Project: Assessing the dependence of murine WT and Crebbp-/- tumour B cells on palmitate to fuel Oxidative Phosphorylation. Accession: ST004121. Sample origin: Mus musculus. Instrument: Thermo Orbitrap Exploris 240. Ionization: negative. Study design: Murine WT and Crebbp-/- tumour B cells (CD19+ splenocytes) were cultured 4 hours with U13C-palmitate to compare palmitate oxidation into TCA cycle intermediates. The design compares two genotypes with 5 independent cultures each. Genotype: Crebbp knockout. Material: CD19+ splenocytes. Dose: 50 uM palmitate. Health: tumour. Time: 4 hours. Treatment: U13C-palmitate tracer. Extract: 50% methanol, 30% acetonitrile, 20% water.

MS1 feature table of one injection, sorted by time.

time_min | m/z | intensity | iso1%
5.21 | 225.065 | 1.0e5 | -
5.21 | 392.126 | 5.8e4 | -
5.24 | 377.048 | 1.2e5 | -
5.25 | 165.058 | 9.6e4 | -
5.27 | 157.123 | 6.9e5 | -
5.27 | 106.041 | 3.7e5 | -
5.27 | 83.025 | 1.1e5 | -
5.27 | 107.036 | 8.3e4 | -
5.27 | 123.056 | 4.0e4 | -
5.29 | 166.059 | 6.2e4 | -
5.29 | 414.876 | 4.5e4 | -
5.33 | 151.026 | 1.1e5 | -
5.33 | 396.865 | 4.1e4 | -
5.33 | 412.074 | 4.1e4 | -
5.35 | 298.914 | 1.0e5 | -
5.36 | 372.971 | 1.5e5 | -
5.36 | 681.097 | 4.2e4 | -
5.38 | 491.991 | 6.9e4 | -
5.39 | 165.058 | 1.0e5 | -
5.41 | 242.078 | 2.8e5 | 17
5.43 | 209.091 | 4.1e4 | -
5.44 | 139.007 | 2.9e5 | -
5.44 | 174.955 | 8.3e4 | -
5.46 | 106.041 | 4.0e5 | -
5.46 | 165.058 | 1.1e5 | -
5.46 | 91.030 | 6.1e4 | -
5.47 | 421.168 | 1.4e5 | -
5.49 | 166.050 | 6.3e4 | -
5.49 | 313.931 | 6.1e4 | -
5.49 | 399.124 | 4.8e4 | -
5.52 | 154.947 | 2.0e5 | -
5.52 | 312.972 | 6.6e4 | -
5.52 | 371.974 | 5.3e4 | -
5.53 | 343.063 | 3.5e5 | 6
5.53 | 243.062 | 8.6e4 | -
5.53 | 175.064 | 7.1e4 | -
5.53 | 358.142 | 4.6e4 | -
5.55 | 76.970 | 3.7e5 | -
5.55 | 355.098 | 2.3e5 | -
5.55 | 136.991 | 9.1e4 | -
5.55 | 272.019 | 8.5e4 | -
5.55 | 166.051 | 6.3e4 | -
5.55 | 280.903 | 4.5e4 | -
5.57 | 116.929 | 1.2e5 | -
5.58 | 312.011 | 6.5e4 | -
5.60 | 173.958 | 1.2e5 | 19
5.61 | 206.047 | 4.5e5 | -
5.61 | 390.981 | 3.9e4 | -
5.66 | 74.025 | 1.1e5 | -
5.67 | 166.057 | 1.2e5 | -
5.69 | 106.041 | 1.7e5 | -
5.69 | 173.046 | 9.7e4 | -
5.69 | 125.036 | 6.1e4 | -
5.69 | 371.077 | 4.1e4 | -
5.69 | 345.060 | 4.0e4 | -
5.71 | 143.046 | 4.1e5 | 7
5.71 | 255.060 | 6.8e4 | -
5.71 | 379.138 | 5.7e4 | -
5.71 | 471.210 | 4.3e4 | -
5.72 | 403.183 | 1.9e5 | 25
5.72 | 373.092 | 1.6e5 | 17
5.72 | 269.055 | 1.1e5 | -
5.72 | 444.166 | 9.1e4 | -
5.72 | 425.105 | 6.1e4 | -
5.74 | 166.050 | 5.5e4 | -
5.74 | 358.207 | 5.3e4 | -
5.74 | 128.010 | 4.0e4 | -
5.75 | 296.074 | 7.1e5 | 12
5.75 | 116.072 | 2.9e5 | -
5.75 | 405.082 | 1.1e5 | -
5.75 | 505.151 | 4.1e4 | -
5.77 | 377.142 | 5.7e5 | -
5.77 | 78.919 | 3.8e5 | -
5.77 | 80.917 | 3.7e5 | -
5.77 | 183.082 | 1.3e5 | -
5.77 | 380.186 | 7.0e4 | -
5.78 | 335.210 | 7.7e4 | -
5.78 | 192.023 | 4.7e4 | -
5.80 | 313.004 | 4.5e5 | 11
5.80 | 298.087 | 1.7e5 | -
5.80 | 123.116 | 9.3e4 | -
5.80 | 288.058 | 8.5e4 | -
5.82 | 165.058 | 9.9e4 | -
5.83 | 97.041 | 4.4e4 | -
5.85 | 200.023 | 1.2e5 | -
5.85 | 172.993 | 1.2e5 | -
5.85 | 395.090 | 4.3e4 | -
5.86 | 222.765 | 6.5e4 | -
5.86 | 166.051 | 6.1e4 | -
5.89 | 142.917 | 2.4e5 | -
5.89 | 463.127 | 8.8e4 | -
5.89 | 273.947 | 6.3e4 | -
5.89 | 527.133 | 4.1e4 | -
5.91 | 330.861 | 2.2e5 | 18
5.91 | 255.882 | 9.2e4 | -
5.91 | 271.960 | 5.6e4 | -
5.92 | 290.007 | 1.6e5 | -
5.92 | 292.005 | 1.4e5 | -
5.92 | 253.884 | 8.9e4 | -
5.92 | 252.935 | 7.8e4 | -
